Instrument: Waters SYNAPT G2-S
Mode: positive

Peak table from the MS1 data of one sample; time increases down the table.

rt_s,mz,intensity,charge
696,237.183,7.5e2,-
697,397.169,1.3e3,-
697,399.364,8.8e2,-
698,289.153,5.4e3,-
698,98.977,4.6e3,-
698,211.105,2.7e3,-
698,155.041,2.1e3,-
698,357.174,1.5e3,-
698,371.190,8.5e2,-
698,293.209,6.3e2,-
698,181.118,6.1e2,-
698,144.975,5.4e2,-
700,267.171,2.1e3,-
700,449.269,7.5e2,-
700,253.216,5.1e2,-
702,235.167,8.3e3,-
702,161.091,7.8e3,-
702,249.183,4.3e3,-
702,287.199,1.4e3,-
702,177.122,1.3e3,-
702,176.115,1.0e3,-
702,284.294,9.6e2,-
702,609.399,5.7e2,2
704,275.109,3.4e3,-
704,209.150,2.5e3,-
704,133.058,1.8e3,-
704,360.366,1.4e3,-
704,241.213,8.2e2,-
704,263.197,6.9e2,-
704,207.171,5.4e2,-
707,430.397,4.1e3,1
707,457.300,2.9e3,-
707,283.078,2.1e3,-
707,479.281,1.8e3,-
707,521.341,1.6e3,2
707,565.371,1.2e3,-
707,499.326,1.1e3,2
709,495.254,1.0e3,1
709,297.217,9.7e2,-
709,980.639,9.0e2,-
711,892.580,4.6e3,1
711,355.227,3.9e3,-
711,577.221,3.3e3,1
711,377.211,2.0e3,-
711,936.607,1.9e3,1
711,561.246,1.8e3,-
711,477.310,1.2e3,2
711,312.363,1.1e3,-
711,105.063,1.1e3,-
711,832.538,9.4e2,-
711,257.188,8.6e2,-
711,467.239,7.6e2,-
711,358.176,7.0e2,-
713,365.140,3.5e4,1
713,381.115,8.4e3,1
713,848.551,7.7e3,1
713,325.213,4.5e3,1
713,163.070,4.0e3,1
713,105.026,2.5e3,-
713,118.058,1.3e3,-
713,400.384,1.3e3,-
713,788.511,1.1e3,1
713,962.458,1.0e3,-
713,480.288,6.2e2,-
715,804.520,6.1e3,1
715,309.206,6.9e2,-
715,825.454,5.7e2,-
715,744.476,5.4e2,-
717,760.490,3.3e3,-
717,716.461,2.0e3,-
717,225.110,1.4e3,-
717,467.235,1.1e3,-
717,479.286,8.0e2,-
720,335.128,8.6e4,-
720,351.103,3.5e4,1
720,399.256,2.0e4,1
720,149.017,2.0e4,-
720,505.195,9.8e3,1
720,421.239,8.6e3,1
720,489.220,8.3e3,1
720,395.212,7.4e3,1
720,437.215,5.7e3,-
720,299.162,3.5e3,-
720,91.047,2.7e3,-
720,484.265,2.6e3,1
720,177.086,2.1e3,-
720,269.207,1.3e3,-
720,161.091,1.1e3,-
720,672.435,9.0e2,-
720,151.091,9.0e2,-
720,225.087,5.3e2,-
722,405.267,3.0e3,-
722,313.236,3.0e3,-
722,361.239,2.5e3,-
722,269.208,2.4e3,-
722,444.340,1.6e3,-
722,329.211,1.2e3,-
722,449.297,1.0e3,-
722,251.163,8.1e2,-
722,120.050,6.5e2,-
